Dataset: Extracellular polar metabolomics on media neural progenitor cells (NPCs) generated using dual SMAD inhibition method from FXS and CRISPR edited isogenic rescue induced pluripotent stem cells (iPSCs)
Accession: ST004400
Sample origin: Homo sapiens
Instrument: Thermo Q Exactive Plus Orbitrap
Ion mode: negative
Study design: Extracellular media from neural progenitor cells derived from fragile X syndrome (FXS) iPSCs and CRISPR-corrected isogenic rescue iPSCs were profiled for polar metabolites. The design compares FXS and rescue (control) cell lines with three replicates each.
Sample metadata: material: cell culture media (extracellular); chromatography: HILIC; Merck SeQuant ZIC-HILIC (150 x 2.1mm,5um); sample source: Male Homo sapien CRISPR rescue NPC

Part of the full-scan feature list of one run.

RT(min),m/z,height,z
6.48,149.035,1.1e5,-
6.48,136.014,9.7e4,-
6.48,187.073,9.5e4,-
6.48,154.061,9.2e4,-
6.48,138.055,8.9e4,-
6.48,168.049,8.4e4,-
6.48,227.093,8.0e4,-
6.48,220.083,7.8e4,-
6.48,94.950,7.1e4,-
6.48,252.040,6.4e4,-
6.49,291.037,7.2e4,1
6.51,90.008,7.6e5,-
6.51,202.073,3.4e5,-
6.51,173.046,3.3e5,-
6.51,114.018,2.9e5,-
6.51,214.073,2.7e5,-
6.51,119.060,2.1e5,-
6.51,156.056,2.0e5,-
6.51,96.008,1.8e5,-
6.51,165.077,1.6e5,-
6.51,148.014,1.5e5,-
6.51,103.002,1.0e5,-
6.51,78.958,8.8e4,-
6.51,312.019,7.9e4,-
6.51,181.061,6.0e4,-
6.53,187.097,4.5e5,-
6.53,116.067,1.3e5,-
6.53,213.077,1.2e5,-
6.53,147.055,9.8e4,-
6.53,168.066,8.1e4,-
6.53,195.905,7.7e4,-
6.53,134.041,7.0e4,-
6.53,292.034,6.3e4,-
6.56,74.992,2.1e5,-
6.56,138.019,1.0e5,-
6.56,191.019,6.2e4,-
6.56,253.117,6.6e4,-
6.58,114.935,8.2e4,-
6.58,91.039,7.4e4,-
6.60,140.985,6.5e5,-
6.60,124.970,2.1e5,-
6.60,158.035,1.3e5,-
6.60,241.084,1.2e5,-
6.60,123.978,1.1e5,-
6.60,99.044,9.9e4,-
6.60,220.083,7.7e4,-
6.60,78.973,7.6e4,-
6.60,153.066,6.7e4,-
6.60,234.099,6.0e4,-
6.60,153.055,5.9e4,-
6.63,251.101,9.3e4,-
6.63,96.044,8.1e4,-
6.63,323.098,6.8e4,-
6.65,159.067,8.2e5,-
6.65,150.066,6.3e5,-
6.65,108.019,6.3e5,-
6.65,175.062,6.1e5,-
6.65,124.050,6.1e5,-
6.65,147.067,6.0e5,-
6.65,81.044,5.4e5,-
6.65,110.035,4.6e5,-
6.65,172.062,4.5e5,-
6.65,149.046,4.4e5,-
6.65,95.024,4.3e5,-
6.65,125.034,3.8e5,-
6.65,99.019,3.7e5,-
6.65,86.023,3.4e5,-
6.65,184.062,3.1e5,-
6.65,190.073,3.0e5,-
6.65,100.039,2.6e5,-
6.65,150.030,2.6e5,-
6.65,164.046,2.5e5,-
6.65,123.019,2.5e5,-
6.65,201.077,2.4e5,-
6.65,152.045,2.3e5,-
6.65,174.066,2.0e5,-
6.65,120.019,2.0e5,-
6.65,133.059,2.0e5,-
6.65,200.093,1.8e5,-
6.65,193.072,1.8e5,-
6.65,212.094,1.8e5,-
6.65,164.082,1.7e5,-
6.65,127.050,1.7e5,-
6.65,191.057,1.7e5,-
6.65,113.034,1.6e5,-
6.65,111.055,1.6e5,-
6.65,148.062,1.6e5,-
6.65,191.093,1.5e5,-
6.65,158.071,1.4e5,-
6.65,199.062,1.4e5,-
6.65,176.046,1.3e5,-
6.65,132.029,9.8e4,-
6.65,141.066,9.7e4,-
6.65,154.086,9.3e4,-
6.65,137.071,7.8e4,-
6.65,174.041,7.8e4,-
6.66,317.112,7.1e4,-
6.67,160.051,3.9e5,-
6.67,146.035,3.7e5,-
6.67,119.024,3.6e5,-
6.67,120.995,2.0e5,-
6.67,176.057,1.8e5,-
6.67,118.003,1.7e5,-
6.67,147.030,1.7e5,-
6.67,135.019,1.5e5,-
6.67,242.104,1.4e5,-
6.67,255.100,1.3e5,-
6.67,203.013,1.3e5,-
6.67,151.039,1.3e5,-
6.67,185.046,1.3e5,-
6.67,218.104,1.2e5,-
6.67,154.061,1.2e5,-
6.67,223.073,1.2e5,-
6.67,226.073,1.1e5,-
6.67,178.072,1.1e5,-
6.67,252.100,9.9e4,-
6.67,244.084,8.4e4,-
6.67,257.115,8.4e4,-
6.67,242.068,8.3e4,-
6.67,246.099,8.0e4,-
6.67,282.111,7.8e4,-
6.67,227.068,6.4e4,-
6.67,238.073,6.3e4,-
6.67,343.064,6.0e4,-
6.67,258.099,5.9e4,-
6.70,288.021,4.2e5,-
6.70,93.996,4.2e5,-
6.70,128.009,1.5e5,-
6.70,171.138,1.4e5,-
6.70,136.990,9.7e4,-
6.70,168.066,7.8e4,-
6.70,132.038,7.5e4,-
6.70,197.092,7.3e4,-
6.70,298.156,6.5e4,-
6.72,133.050,5.4e5,-
6.72,200.023,3.2e5,-
6.72,139.006,2.9e5,-
6.72,140.071,2.3e5,-
6.72,235.121,2.0e5,-
6.72,94.982,2.0e5,-
6.72,180.033,1.5e5,-
6.72,180.056,1.4e5,-
6.72,269.116,7.0e4,-
6.72,117.054,6.0e4,-
6.75,325.184,6.4e5,-
6.75,78.965,3.8e5,-
6.75,135.011,1.6e5,-
6.75,179.034,1.2e5,-
6.75,171.102,1.1e5,-
6.75,196.028,8.9e4,-
6.75,290.008,8.8e4,-
6.75,264.951,8.2e4,-
6.75,152.034,8.1e4,-
6.77,80.964,7.6e5,-
6.77,138.022,4.7e5,-
6.77,163.039,4.2e5,-
6.77,391.155,3.8e5,1
6.77,297.153,3.1e5,-
6.77,119.049,2.4e5,-
6.77,341.109,2.3e5,-
6.77,114.059,1.2e5,-
6.77,358.003,1.2e5,1
6.77,336.022,1.1e5,-
6.77,522.183,1.1e5,-
6.77,221.154,9.7e4,-
6.77,564.184,8.0e4,1
6.77,134.041,7.5e4,-
6.77,236.105,7.1e4,-
6.77,218.022,6.8e4,-
6.77,122.060,6.4e4,-
6.77,432.009,5.3e5,1
6.77,406.903,2.8e5,1
6.79,106.980,7.7e5,-
6.79,93.033,6.3e5,-
6.79,413.999,4.4e5,1
6.79,169.097,3.5e5,-
6.79,265.148,2.6e5,1
6.79,440.147,1.5e5,1
6.79,181.063,1.1e5,-
6.79,586.180,1.1e5,-
6.79,220.101,8.8e4,-
6.79,252.088,7.2e4,-
6.80,399.097,2.7e5,1
6.80,411.089,8.5e4,-
6.80,594.211,6.4e4,1
6.82,267.066,2.7e5,-
6.82,94.971,1.6e5,-
6.82,238.127,1.6e5,-
6.82,134.060,1.5e5,-
6.82,447.164,1.4e5,1
6.82,107.049,1.1e5,-
6.82,356.037,9.9e4,-
6.82,138.055,8.8e4,-
6.82,342.120,8.1e4,-
6.82,220.046,6.3e4,-
6.82,258.044,6.9e4,-
6.84,133.051,6.4e5,-
6.84,202.048,5.1e5,-
6.84,156.056,1.8e5,-
6.84,169.051,1.7e5,-
6.84,150.055,1.6e5,-
6.84,405.104,1.6e5,-
6.84,180.075,1.5e5,-
6.84,212.056,1.4e5,-
6.84,158.035,1.4e5,-
6.84,251.105,1.2e5,-
6.84,182.046,1.2e5,-
6.84,95.012,1.1e5,-
6.84,94.992,1.0e5,-
6.84,218.068,8.0e4,-
6.84,249.089,7.3e4,-
6.84,102.026,6.0e4,-
6.85,484.880,7.0e4,-
6.86,134.071,2.0e5,-
6.86,312.172,1.3e5,-
6.86,146.054,1.2e5,-
6.86,188.093,1.1e5,-
6.86,180.077,9.0e4,-
6.89,108.055,2.8e5,-
6.89,133.040,2.5e5,-
6.89,183.067,2.2e5,-
6.89,135.030,2.0e5,-
6.89,119.060,1.9e5,-
6.89,174.066,1.7e5,-
6.89,199.062,1.5e5,-
6.89,110.043,1.2e5,-
6.89,199.073,1.2e5,-
6.89,203.057,1.1e5,-
6.89,213.077,9.8e4,-
6.89,141.066,9.7e4,-
6.89,177.041,9.6e4,-
6.89,156.066,8.8e4,-
6.89,170.046,8.4e4,-
6.89,117.045,8.1e4,-
6.89,226.109,7.8e4,-
6.89,234.928,6.6e4,-
6.89,231.100,6.1e4,-
6.91,135.044,6.6e5,-
6.91,96.984,2.9e5,-
6.91,253.086,1.4e5,-
6.91,242.041,9.2e4,1
6.91,136.076,8.6e4,-
6.94,120.065,7.6e5,-
6.94,80.964,6.3e5,-
6.94,87.007,5.4e5,-
6.94,77.968,5.2e5,-
6.94,109.028,1.2e5,-
6.94,216.098,1.1e5,-
6.94,443.099,9.1e4,-
6.94,175.953,9.1e4,-
6.94,70.028,7.3e4,-
6.96,108.019,5.2e5,-
6.96,173.082,3.8e5,-
6.96,94.003,2.6e5,-
6.96,150.030,2.4e5,-
6.96,228.089,2.2e5,-
6.96,138.030,2.0e5,-
6.96,132.019,2.0e5,-
6.96,96.055,2.0e5,-
6.96,191.093,1.8e5,-
6.96,212.094,1.7e5,-
6.96,135.019,1.6e5,-
6.96,204.088,1.5e5,-
6.96,230.104,1.4e5,-
6.96,166.050,1.4e5,-
6.96,167.057,1.3e5,-
6.96,229.084,1.2e5,-
6.96,146.024,1.2e5,-
6.96,217.072,1.1e5,-
6.96,232.084,1.0e5,-
6.96,100.003,9.7e4,-
6.96,195.051,8.2e4,-
6.96,167.012,7.1e4,-
6.96,352.858,6.4e4,-
6.96,182.963,6.1e4,-
6.96,265.084,6.0e4,-
6.98,112.050,1.9e5,-
6.98,94.976,1.8e5,-
6.98,326.188,1.3e5,-
6.98,205.159,1.2e5,-
6.98,136.990,9.2e4,-
6.98,78.973,7.3e4,-
6.98,117.055,6.9e4,-
6.98,114.935,6.7e4,-
6.98,196.028,6.2e4,-
7.01,121.028,3.1e5,-
7.01,311.902,2.1e5,-
7.01,78.958,9.1e4,-
7.01,143.070,7.0e4,-
7.01,148.039,6.1e4,-
7.01,370.869,3.0e5,1
7.03,293.891,3.1e5,1
7.03,294.888,2.2e5,-
7.03,165.018,1.8e5,-
7.03,312.899,1.5e5,1
7.03,369.153,1.1e5,1
7.03,162.022,6.8e4,-
7.03,195.905,6.6e4,-
7.06,156.943,4.7e5,-
7.06,137.986,2.9e5,-
7.06,79.956,2.3e5,-
7.06,220.101,7.8e4,-
7.08,233.924,5.8e5,-
7.08,133.051,5.0e5,-
7.08,234.921,4.0e5,-
7.08,126.019,7.5e4,-
7.08,114.027,6.8e4,-
7.08,171.077,6.4e4,-
7.08,104.024,6.4e4,-
7.10,155.946,7.3e5,1
7.10,94.976,1.8e5,-
7.10,137.939,1.8e5,-
7.10,164.082,1.6e5,-
7.10,124.006,1.5e5,-
7.10,162.030,1.1e5,-
7.10,172.950,1.1e5,-
7.10,131.090,1.0e5,-
7.10,185.111,9.2e4,-
7.10,137.046,8.8e4,-
7.10,142.040,8.7e4,-
7.10,154.061,7.9e4,-
7.10,366.053,7.7e4,-
7.10,417.155,7.4e4,-
7.10,140.045,7.2e4,-
7.10,153.030,7.0e4,-
7.10,152.970,6.9e4,-
7.13,74.992,2.2e5,-
7.13,94.982,1.6e5,-
7.13,166.017,1.6e5,-
7.13,103.998,1.2e5,-
7.13,103.002,9.8e4,-
7.13,136.039,8.6e4,-
7.13,136.935,6.0e4,-
7.15,148.990,1.3e5,-
7.15,243.100,1.2e5,-
7.15,118.003,1.1e5,-
7.15,215.056,9.2e4,-
7.15,222.098,8.9e4,-
7.17,200.056,3.9e5,-
7.17,194.939,2.8e5,-
7.17,135.970,2.5e5,-
7.17,239.140,2.4e5,-
7.17,123.901,1.5e5,-
7.17,212.057,7.8e4,-
7.17,136.032,7.6e4,-
7.17,134.017,7.3e4,-
7.17,168.049,6.1e4,-
7.17,187.097,6.0e4,-
7.20,164.038,2.5e5,-
7.20,141.066,7.1e4,-
7.20,117.055,6.7e4,-
7.22,100.984,1.1e5,-
7.22,167.020,7.9e4,-
7.22,346.879,7.0e4,-
7.22,212.937,7.0e4,-
7.23,260.980,3.1e5,1
7.25,141.018,4.2e5,-
7.25,364.889,2.4e5,-
7.25,139.039,8.4e4,-
7.25,139.003,7.4e4,-
7.25,154.086,6.0e4,-
7.25,366.886,1.2e5,1
7.27,133.051,6.0e5,-
7.27,258.982,3.4e5,-
7.27,90.970,3.1e5,-
7.27,74.992,2.5e5,-
7.27,408.839,2.0e5,-
7.27,245.114,1.0e5,-
7.27,312.851,8.8e4,-
7.27,222.764,6.4e4,-
7.27,95.060,6.3e4,-
7.27,121.003,6.3e4,-
7.27,221.067,6.3e4,-
7.27,157.030,6.0e4,-
7.27,297.823,8.9e4,-
7.27,299.820,7.3e4,-
7.29,257.819,3.8e5,-
7.29,142.916,3.8e5,-
7.29,255.822,3.4e5,-
7.29,140.918,3.2e5,-
7.29,253.884,2.6e5,-
7.29,259.816,1.4e5,-
7.29,176.816,1.2e5,-
7.29,334.856,1.2e5,-
7.29,180.812,1.1e5,-
7.29,147.055,7.8e4,-
7.29,221.842,7.6e4,-
7.29,230.916,6.9e4,-
7.29,314.849,6.4e4,-
7.30,410.837,2.3e5,-
7.32,178.814,2.3e5,-
7.32,94.982,1.4e5,-
7.32,207.789,1.2e5,-
7.32,84.019,9.0e4,-
7.32,143.070,7.0e4,-
7.32,171.077,6.6e4,-
7.32,162.041,5.9e4,-
7.34,136.050,6.7e5,-
7.34,119.024,2.7e5,-
7.34,114.018,2.2e5,-
